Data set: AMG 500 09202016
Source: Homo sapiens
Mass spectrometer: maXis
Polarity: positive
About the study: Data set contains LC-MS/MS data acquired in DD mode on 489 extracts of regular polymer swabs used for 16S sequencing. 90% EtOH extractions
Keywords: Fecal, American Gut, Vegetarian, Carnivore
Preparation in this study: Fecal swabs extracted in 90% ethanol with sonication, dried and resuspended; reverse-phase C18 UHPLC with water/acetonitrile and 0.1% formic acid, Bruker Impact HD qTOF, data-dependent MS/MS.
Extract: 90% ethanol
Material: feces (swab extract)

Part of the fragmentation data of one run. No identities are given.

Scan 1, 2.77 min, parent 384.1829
≤ 15 %	382.3490,382.2884,351.1938,338.2787,316.1655,255.2384,207.1802,205.1841,201.0995,199.1803,183.1965,181.0878,178.1673,177.1586,170.1264,156.1792,154.0931,154.0769,153.1180,151.0498,146.1384,140.1058,138.0905,137.0823,134.1235,133.1202,89.0834,87.0679
> 15 %	384.1840,184.0911,152.1102,122.0907,92.0727

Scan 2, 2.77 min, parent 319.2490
≤ 15 %	319.2487,302.2351,292.2495,291.2472,283.2179,259.2117,195.1376,176.1158,167.1343,136.1093,135.1005,132.1146,120.1119,106.0929
> 15 %	301.2336,273.2322,194.1313,166.1296,149.1173,148.1141,134.0947

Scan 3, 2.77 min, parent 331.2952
≤ 15 %	329.7435,329.3718,329.2364,320.6958,316.2431,314.2622,313.2175,300.1187,284.2081,270.2099,270.1773,269.1961,254.1915,240.1324,218.1102,209.1127,198.1267,186.9534,172.1839,167.1479,152.1115,146.1322,139.1462,138.0693,133.1197,131.1155,130.1610,121.0979,119.9270,113.0926,113.0303,107.0756,91.0772,79.0739
> 15 %	331.2959,329.2769

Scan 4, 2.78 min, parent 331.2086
≤ 15 %	329.1524,312.0838,311.1758,271.1599,242.0797,221.1246,217.1050,213.1167,209.1485,202.1678,172.1027,171.1059,171.0765,169.0813,165.0687,155.0954,152.0673,144.0788,138.0484,130.0669,128.0774,125.0478,124.0365,123.0788,121.1017,121.0675,120.9800,117.0804,113.0603,109.0993,108.0510,101.0582,99.0794,89.0574
> 15 %	331.2081,329.1910

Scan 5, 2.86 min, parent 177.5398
≤ 15 %	167.0250,154.0483,124.0365,109.0530,92.0497
> 15 %	166.0184,165.0116,139.0626,138.0536,137.0165,121.0516,120.0451,93.0565

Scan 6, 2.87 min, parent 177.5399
≤ 15 %	167.0193,138.0231,124.0331,110.0626,109.0530,108.0453,96.0443,92.0471
> 15 %	166.0199,165.0107,139.0629,138.0543,137.0171,121.0523,120.0450,93.0567

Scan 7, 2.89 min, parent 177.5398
≤ 15 %	155.0538,154.0571,140.0689,137.0151,134.0446,133.0381,112.0000,97.0501,96.0010,85.0076
> 15 %	167.0187,166.0188,165.0117,139.0624,138.0542,124.0362,121.0518,120.0420,109.0536,93.0570

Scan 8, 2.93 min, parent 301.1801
≤ 15 %	299.1754,255.1156,239.1395,223.1134,202.1306,201.1303,189.0783,185.1091,175.1108,171.0808,163.1115,161.0925,159.0791,158.0780,150.0982,133.0662,131.0844,124.0391,121.1010,115.0547,109.0635,109.0254,106.0279,83.0506,79.0515
> 15 %	301.1812,284.1730,283.1684,283.1057,265.1567,173.0934,149.0954,147.0798,135.0800,121.0643,97.0639

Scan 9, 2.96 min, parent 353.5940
≤ 15 %	188.0707,78.0332
> 15 %	124.0389,106.0281

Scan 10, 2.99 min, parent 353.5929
≤ 15 %	351.1466,321.0918,292.1270,291.1179,170.0268,138.0539,133.0840,125.0456,110.0594,107.0326,78.0320
> 15 %	124.0390,106.0269

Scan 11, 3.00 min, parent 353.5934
≤ 15 %	351.1452,185.0506,170.0267,125.0425,110.0603,107.0278
> 15 %	124.0388,106.0283

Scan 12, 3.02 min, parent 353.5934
≤ 15 %	138.0552,125.0425,78.0331
> 15 %	124.0386,106.0283

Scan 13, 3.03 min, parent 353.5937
≤ 15 %	293.1339,138.0555,125.0429,107.0323,78.0326
> 15 %	124.0383,106.0279

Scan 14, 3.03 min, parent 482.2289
≤ 15 %	480.2422,479.2391,464.2551,285.1192,270.1364,257.1306,229.1392,227.1992,197.1079,196.1039
> 15 %	482.2247,480.3105,454.2359,425.1819,382.3454,359.1606,358.1501,331.1678,299.1427,271.1431,269.1316,255.1106,231.0934,225.1005,223.1236,211.1212,210.1138,199.1264,198.1162,184.1021,145.0992,133.0858,124.0772,121.0891,89.0561,80.0528

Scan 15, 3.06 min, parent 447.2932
≤ 15 %	445.2458,445.1282,431.3374,428.3194,215.1300,147.1167,133.0843,128.0695,119.0818,91.0546,89.0593
> 15 %	447.2934,430.3315

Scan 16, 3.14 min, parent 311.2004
≤ 15 %	272.1871,267.1224,247.2431,203.1419,184.9900,181.1037,174.1340,170.0653,163.1461,163.0574,161.1354,157.0942,149.1327,140.1188,139.1133,135.1178,121.0232,109.1025,101.0585,95.0867,89.0611
> 15 %	311.2035,309.1868,309.1693,309.1275,275.2057,251.1257,237.1277,225.0464,161.0970,153.0634,135.0795,133.0976,121.0995,121.0620,115.0506

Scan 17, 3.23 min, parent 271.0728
≤ 15 %	229.0598,215.0866,159.0191,125.0430,96.0433
> 15 %	124.0386,106.0279,78.0326

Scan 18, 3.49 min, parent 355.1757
≤ 15 %	353.1717,316.2463,300.2147,293.1486,287.0497,275.2329,222.1100,218.1084,215.0856,195.1364,169.1023,156.0731,155.0700,154.0789,149.0923,147.0835,144.0898,139.1114,138.0526,127.0742,109.0979,109.0636,108.0883,107.0472,106.0194,93.0725
> 15 %	355.1717,353.2402,239.0889,217.1095,159.1182,133.1004,121.0646,117.0699,91.0520,79.0525

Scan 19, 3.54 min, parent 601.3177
≤ 15 %	599.3926,598.3322,598.2900,585.3538,580.6406,569.3066,555.3540,539.2476,480.2413,419.2136,413.2039,409.2256,407.2115,369.2398,323.2306,292.1043,279.1201,221.1358,215.1361,178.0979,177.1100,163.1123,159.1142,158.1123,157.1031,155.0861,147.1191,147.0660,134.1102,125.1003,117.0911,107.0460,89.0573,80.0569
> 15 %	601.3175,599.2679

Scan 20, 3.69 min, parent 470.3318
≤ 15 %	468.2280,467.2246,409.1755,407.1965,172.1409,133.0861,89.0576
> 15 %	171.1380

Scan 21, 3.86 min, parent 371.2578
≤ 15 %	354.2509,308.2448,307.2437,277.1940,245.1556,243.1351,211.1507,197.1335,187.1484,183.1151,181.1015,171.1158,167.0880,165.1256,161.1308,159.1158,148.1209,147.0649,133.0998,131.0851,129.0542,128.0611,121.1023,105.0683,91.0519
> 15 %	371.2595,353.2462,335.2355,326.2574,325.2527,213.1639,199.1466,157.1000,147.1155,145.1015,119.0840

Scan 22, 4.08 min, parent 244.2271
≤ 15 %	229.0590,228.2070,227.2036,226.2129,226.1782,206.8953,184.1540,183.1713,169.1366,158.0776,156.1407,155.1475,141.0700,137.1307,124.1206,123.1143,108.8475,90.0533,85.0986,85.0656,83.0840
> 15 %	244.2282,202.2143

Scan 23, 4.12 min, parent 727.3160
≤ 15 %	724.3227,667.3113,665.3177,607.2814,605.2945,547.2747,545.2708,487.2326,486.2437,485.2501,479.2337,433.2951,425.2312,416.2882,413.2674,337.1150,283.2041,269.2137,200.1376,183.1139,171.1204,170.1071,169.1017,149.0955,145.0834,133.1022,129.0714,128.0645,95.0831,91.0548,81.0712
> 15 %	727.3135,725.3352,415.2844,225.1612,131.0850

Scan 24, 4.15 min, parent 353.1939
≤ 15 %	351.3119,351.1669,343.2649,337.2837,336.1607,335.2562,324.9212,299.7079,295.1557,294.1732,293.2086,291.1977,291.1451,278.0209,230.1864,227.1059,215.1770,199.0423,190.9237,149.0998,142.0739,131.0761,129.0672,126.0516,125.1371,122.0664,121.1011,109.0989,107.0904,99.0856,91.0513,83.0107
> 15 %	353.1965,331.1924,313.1828,293.1743

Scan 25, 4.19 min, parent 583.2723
≤ 15 %	523.2501,522.2756,521.2693,343.1881,171.1418,145.0992,133.0829,121.0977,93.0701
> 15 %	583.2739,581.2922

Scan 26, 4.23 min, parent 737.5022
≤ 15 %	735.9384,735.3129,733.4715,621.3162,599.3425,577.2872,559.2540,559.2188,501.2845,419.1770,417.2301,413.2666,413.2038,411.2493,374.2433,371.1549,357.1984,243.2093,230.1280,219.1185,207.1016,199.1318,195.1244,175.0947,169.0919,165.1279,139.1132,135.0803,131.0918,129.0664,124.0821,119.0848,117.0684,93.0692,89.0573
> 15 %	737.5041

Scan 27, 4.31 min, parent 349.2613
≤ 15 %	347.1776,333.2667,332.2679,331.2583,291.1919,244.1670,231.1714,200.1698,151.1451,120.0806,83.0826
> 15 %	199.1702,95.0847

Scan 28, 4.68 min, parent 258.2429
≤ 15 %	231.2514,212.2392
> 15 %	258.2422,240.2327,230.2478

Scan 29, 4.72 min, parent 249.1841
≤ 15 %	208.9836,206.1308,194.1257,178.0872,161.0963,137.0564,117.0947,110.8428,75.0750
> 15 %	249.1862,193.1228

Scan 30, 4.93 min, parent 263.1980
≤ 15 %	261.1327,247.1091,245.2273,217.1968,195.1041,175.1451,114.9965
> 15 %	263.1993
